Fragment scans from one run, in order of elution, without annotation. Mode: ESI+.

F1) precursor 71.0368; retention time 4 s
55.055/15.3,56.965/100.0,57.058/5.3,58.505/4.0,60.958/4.8,67.510/19.8

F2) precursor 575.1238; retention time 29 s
136.062/7.6,152.059/4.1,159.028/4.5,174.039/14.9,175.002/18.2,306.080/9.5,307.043/100.0,308.046/14.6,309.042/6.0,485.305/3.0

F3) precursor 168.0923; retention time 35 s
104.058/3.8,120.081/28.7,121.084/100.0,122.088/12.5,132.053/3.6,141.041/3.6

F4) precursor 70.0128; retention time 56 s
56.965/100.0,58.505/4.6,59.522/3.9,67.510/23.7

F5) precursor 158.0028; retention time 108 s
55.935/20.8,97.008/38.7,106.992/32.4,113.964/14.7,125.003/100.0,128.951/23.7,131.974/10.2,135.946/12.7,146.961/19.8,153.956/10.8

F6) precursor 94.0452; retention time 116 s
56.965/11.0,57.058/3.4,64.956/3.8,67.055/4.9,71.029/100.0,71.073/7.1,72.028/16.6,80.035/32.2,81.034/6.2,84.015/8.5

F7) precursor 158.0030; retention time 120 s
55.935/22.8,97.008/38.1,106.992/34.0,113.964/12.5,125.003/100.0,128.951/25.2,131.974/8.4,135.946/12.5,146.961/19.6,153.956/10.9

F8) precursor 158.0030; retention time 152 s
55.935/23.9,90.948/7.9,97.008/39.6,106.992/34.0,113.964/10.0,125.003/100.0,128.951/24.8,135.946/12.4,146.961/22.8,153.956/12.1

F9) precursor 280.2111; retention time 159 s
57.071/5.4,77.912/5.2,90.090/5.0,101.060/100.0,113.061/34.5,123.070/5.0,125.096/6.4,127.032/5.2,149.025/5.8,242.190/5.6

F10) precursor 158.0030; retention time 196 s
55.935/23.7,97.008/41.3,106.992/33.0,113.964/8.1,125.003/100.0,125.963/8.8,128.951/29.6,135.946/15.9,146.962/24.5,153.956/13.3

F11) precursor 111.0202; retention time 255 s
56.965/8.8,77.999/5.2,79.018/5.1,87.004/88.6,88.004/100.0,89.002/41.4,96.009/13.2,97.010/77.7,98.007/39.6,106.015/6.0

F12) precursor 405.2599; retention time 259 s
184.076/14.4,221.117/5.2,387.255/11.1,405.263/100.0

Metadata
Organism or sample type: Mus musculus
Acquired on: Q-Exactive
Preparation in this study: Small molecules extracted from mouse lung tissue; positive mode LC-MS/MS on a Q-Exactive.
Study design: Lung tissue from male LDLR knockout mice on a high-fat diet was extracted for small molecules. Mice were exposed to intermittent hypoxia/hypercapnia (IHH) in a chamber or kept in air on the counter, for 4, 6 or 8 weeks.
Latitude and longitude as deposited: 32.84 N, 117.26 W
Medium: high-fat diet
Genotype: LDLR knockout
Time: 6 weeks
Method: positive mode LC-MS/MS, Q-Exactive
Material: lung tissue
Setting: In chamber
Treatment: intermittent hypoxia/hypercapnia (IHH)
Dataset: Mouse Lung Tissue Extract
Tags: Mouse, Lung
